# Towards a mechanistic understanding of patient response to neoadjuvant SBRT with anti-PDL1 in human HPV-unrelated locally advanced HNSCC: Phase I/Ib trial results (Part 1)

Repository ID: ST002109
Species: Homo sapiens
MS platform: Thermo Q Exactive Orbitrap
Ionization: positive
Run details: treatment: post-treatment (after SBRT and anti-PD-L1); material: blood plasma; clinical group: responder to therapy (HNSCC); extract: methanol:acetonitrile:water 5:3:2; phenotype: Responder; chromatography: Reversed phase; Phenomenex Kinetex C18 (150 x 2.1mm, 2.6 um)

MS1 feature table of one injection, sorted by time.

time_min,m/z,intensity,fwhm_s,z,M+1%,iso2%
3.00,408.308,2.3e4,2,-,-,-
3.00,99.069,1.2e4,6,-,-,-
3.00,170.081,1.1e4,3,-,-,-
3.01,113.060,5.6e4,9,-,-,-
3.01,147.079,2.4e4,6,-,-,-
3.01,219.107,1.2e4,10,-,-,-
3.01,465.128,1.2e4,2,-,-,-
3.01,99.044,1.0e4,2,-,-,-
3.01,127.062,1.0e4,7,-,-,-
3.01,164.094,1.3e4,7,-,-,-
3.01,100.087,1.3e4,9,-,-,-
3.02,84.045,2.6e5,12,-,-,-
3.02,114.043,1.7e4,6,-,-,-
3.02,130.098,1.4e4,7,-,-,-
3.02,256.263,1.4e4,12,-,-,-
3.02,71.025,1.1e4,2,-,-,-
3.03,281.051,1.5e4,4,-,-,-
3.03,136.076,1.5e4,7,-,-,-
3.03,391.284,1.3e4,3,-,-,-
3.03,142.110,1.3e4,3,-,-,-
3.03,238.130,1.3e5,72,1,12,-
3.03,83.041,2.0e4,3,-,-,-
3.03,595.156,1.5e4,7,-,-,-
3.03,164.070,1.1e4,5,-,-,-
3.03,137.065,1.1e4,4,-,-,-
3.03,151.087,1.1e4,7,-,-,-
3.03,135.075,9.6e3,3,-,-,-
3.04,83.025,1.6e4,8,-,-,-
3.04,132.066,1.1e4,6,-,-,-
3.05,536.165,4.0e4,7,1,38,-
3.05,240.232,1.2e4,4,-,-,-
3.05,374.098,1.8e4,9,-,-,-
3.05,186.131,1.8e4,9,-,-,-
3.05,125.059,1.4e4,4,-,-,-
3.05,669.173,1.4e4,3,-,-,-
3.05,245.114,1.4e4,5,-,-,-
3.05,167.931,1.2e4,3,-,-,-
3.05,171.138,1.1e4,4,-,-,-
3.06,228.196,4.8e4,4,-,-,-
3.06,244.191,2.7e4,2,-,-,-
3.06,209.154,1.7e4,2,-,-,-
3.07,181.085,1.5e4,4,-,-,-
3.07,222.098,1.4e4,8,-,-,-
3.07,124.059,1.2e4,21,-,-,-
3.07,115.070,1.1e4,3,-,-,-
3.07,213.098,1.1e4,9,-,-,-
3.07,160.074,1.8e5,14,-,-,-
3.07,147.079,1.9e4,8,-,-,-
3.07,123.043,1.5e4,7,-,-,-
3.07,122.035,1.4e4,8,-,-,-
3.07,150.086,1.3e4,6,-,-,-
3.07,109.102,1.1e4,15,-,-,-
3.07,234.098,1.1e4,21,-,-,-
3.07,151.069,9.7e3,6,-,-,-
3.08,828.550,1.8e4,6,-,-,-
3.08,281.165,1.5e4,8,-,-,-
3.08,123.069,1.3e4,5,-,-,-
3.08,121.040,1.2e4,5,-,-,-
3.08,782.568,3.2e5,5,1,42,-
3.08,118.087,2.4e5,5,-,-,-
3.08,780.551,1.9e5,4,-,-,-
3.08,786.600,1.8e5,4,1,53,-
3.08,806.568,1.3e5,4,1,64,-
3.08,808.582,1.3e5,4,-,-,-
3.08,746.569,1.2e5,4,1,54,-
3.08,734.568,7.6e4,7,-,-,-
3.08,522.355,7.2e4,4,1,40,-
3.08,774.600,6.9e4,5,-,-,-
3.08,369.351,6.5e4,2,-,-,-
3.08,748.584,5.8e4,7,-,-,-
3.08,146.117,4.3e4,2,-,-,-
3.08,756.552,4.3e4,5,-,-,-
3.08,122.097,3.7e4,4,-,-,-
3.08,769.555,3.7e4,5,1,64,-
3.08,805.554,3.5e4,5,-,-,-
3.08,108.081,3.1e4,4,-,-,-
3.08,542.321,2.8e4,6,-,-,-
3.08,223.988,2.4e4,29,-,-,-
3.08,150.128,2.4e4,8,-,-,-
3.08,810.594,2.4e4,6,-,-,-
3.08,521.343,2.2e4,6,-,-,-
3.08,431.384,2.1e4,5,-,-,-
3.08,213.983,1.9e4,6,-,-,-
3.08,70.041,1.6e4,2,-,-,-
3.08,795.570,1.6e4,6,-,-,-
3.08,76.059,1.5e4,15,-,-,-
3.08,701.558,1.4e4,4,-,-,-
3.08,268.263,1.4e4,7,-,-,-
3.08,89.507,1.3e4,5,-,-,-
3.08,170.096,1.2e4,10,-,-,-
3.08,89.035,1.1e4,4,-,-,-
3.08,178.081,1.0e4,3,-,-,-
3.10,85.048,1.8e4,14,-,-,-
3.10,180.124,1.6e4,9,-,-,-
3.10,725.556,1.4e4,6,-,-,-
3.10,180.065,9.6e3,5,-,-,-
3.10,83.486,3.0e4,6,-,-,-
3.10,794.565,2.9e4,7,-,-,-
3.10,199.180,1.9e4,25,-,-,-
3.10,142.089,1.7e4,5,-,-,-
3.10,830.564,1.5e4,5,-,-,-
3.11,82.042,2.8e4,7,-,-,-
3.11,115.076,1.5e4,10,-,-,-
3.11,168.065,1.3e4,4,-,-,-
3.12,130.098,1.7e4,2,-,-,-
3.12,125.035,1.5e4,14,-,-,-
3.12,96.922,2.1e4,7,-,-,-
3.12,197.067,1.5e4,10,-,-,-
3.12,98.097,1.0e4,3,-,-,-
3.13,104.107,3.0e5,2,-,-,-
3.13,113.060,4.1e4,3,-,-,-
3.13,429.372,1.4e4,3,-,-,-
3.13,241.119,1.4e4,5,-,-,-
3.13,178.072,1.3e4,4,-,-,-
3.13,167.081,1.1e4,3,-,-,-
3.13,102.068,1.1e4,3,-,-,-
3.14,628.194,9.6e4,2,1,46,27
3.14,83.081,3.2e4,12,-,-,-
3.14,366.373,2.5e4,6,-,-,-
3.14,757.554,1.5e4,6,-,-,-
3.14,111.044,1.6e4,7,-,-,-
3.14,142.050,1.2e4,35,-,-,-
3.15,82.639,2.5e4,3,-,-,-
3.15,281.051,1.5e4,3,-,-,-
3.15,133.076,1.5e4,5,-,-,-
3.15,206.140,1.4e4,5,-,-,-
3.15,176.082,1.3e4,3,-,-,-
3.16,112.087,2.5e5,15,-,-,-
3.16,114.092,2.2e5,20,1,9,-
3.16,109.076,1.7e5,15,-,-,-
3.16,166.134,1.7e4,8,-,-,-
3.17,87.081,8.7e4,24,-,-,-
3.17,113.060,5.0e4,2,-,-,-
3.17,151.087,1.3e4,2,-,-,-
3.17,181.026,1.1e4,7,-,-,-
3.17,248.059,1.1e4,7,-,-,-
3.18,105.091,8.4e4,23,-,-,-
3.18,69.071,2.1e4,27,-,-,-
3.18,100.087,1.6e4,9,-,-,-
3.19,186.131,2.1e4,4,-,-,-
3.19,213.098,2.0e4,9,-,-,-
3.19,391.284,1.5e4,4,-,-,-
3.19,83.487,3.3e4,3,-,-,-
3.19,164.094,2.9e4,11,-,-,-
3.19,264.090,2.4e4,5,-,-,-
3.19,611.167,2.0e4,14,-,-,-
3.19,131.053,1.9e4,16,-,-,-
3.19,538.149,1.6e4,4,-,-,-
3.19,97.060,1.3e4,4,-,-,-
3.19,130.098,1.2e4,3,-,-,-
3.20,119.082,2.4e4,11,-,-,-
3.20,720.553,2.0e4,4,-,-,-
3.20,109.102,1.6e4,6,-,-,-
3.20,241.074,1.5e4,1,-,-,-
3.20,127.123,1.5e4,8,-,-,-
3.20,96.081,1.4e4,7,-,-,-
3.21,121.975,2.1e4,11,-,-,-
3.22,80.949,1.4e5,19,-,-,-
3.22,113.060,4.5e4,3,-,-,-
3.22,83.082,3.5e4,3,-,-,-
3.22,83.041,3.1e4,3,-,-,-
3.22,108.081,2.6e4,6,-,-,-
3.22,775.602,2.5e4,2,-,-,-
3.22,213.142,2.0e4,5,-,-,-
3.22,86.084,1.9e4,18,-,-,-
3.22,170.096,1.7e4,6,-,-,-
3.22,142.134,1.7e4,9,-,-,-
3.23,430.380,1.3e5,4,1,35,-
3.23,781.555,7.2e4,4,-,-,-
3.23,429.373,4.6e4,2,-,-,-
3.23,411.265,4.3e4,3,-,-,-
3.23,445.367,3.8e4,3,-,-,-
3.23,484.354,3.6e4,3,-,-,-
3.23,97.053,2.6e4,6,-,-,-
3.23,150.128,2.0e4,5,-,-,-
3.23,749.586,1.8e4,5,-,-,-
3.23,496.339,1.8e4,5,-,-,-
3.23,236.998,1.6e4,3,-,-,-
3.23,86.037,3.0e4,5,-,-,-
3.23,178.080,2.1e4,4,-,-,-
3.23,374.098,1.8e4,13,-,-,-
3.23,178.097,1.8e4,8,-,-,-
3.23,142.089,1.1e4,3,-,-,-
3.24,230.103,2.4e4,5,-,-,-
3.24,464.131,2.3e4,20,-,-,-
3.24,170.081,2.3e4,10,-,-,-
3.24,181.085,2.2e4,2,-,-,-
3.24,243.099,2.1e4,3,-,-,-
3.24,299.079,1.9e4,3,-,-,-
3.24,175.061,1.6e4,3,-,-,-
3.24,111.044,1.5e4,5,-,-,-
3.25,126.074,1.8e4,24,-,-,-
3.25,104.107,3.4e5,2,-,-,-
3.25,113.060,4.9e4,2,-,-,-
3.25,189.101,2.2e4,6,-,-,-
3.25,243.135,2.0e4,4,-,-,-
3.25,121.040,1.8e4,5,-,-,-
3.25,152.101,1.8e4,2,-,-,-
3.27,123.055,2.7e5,23,1,7,-
3.27,113.060,5.6e4,2,-,-,-
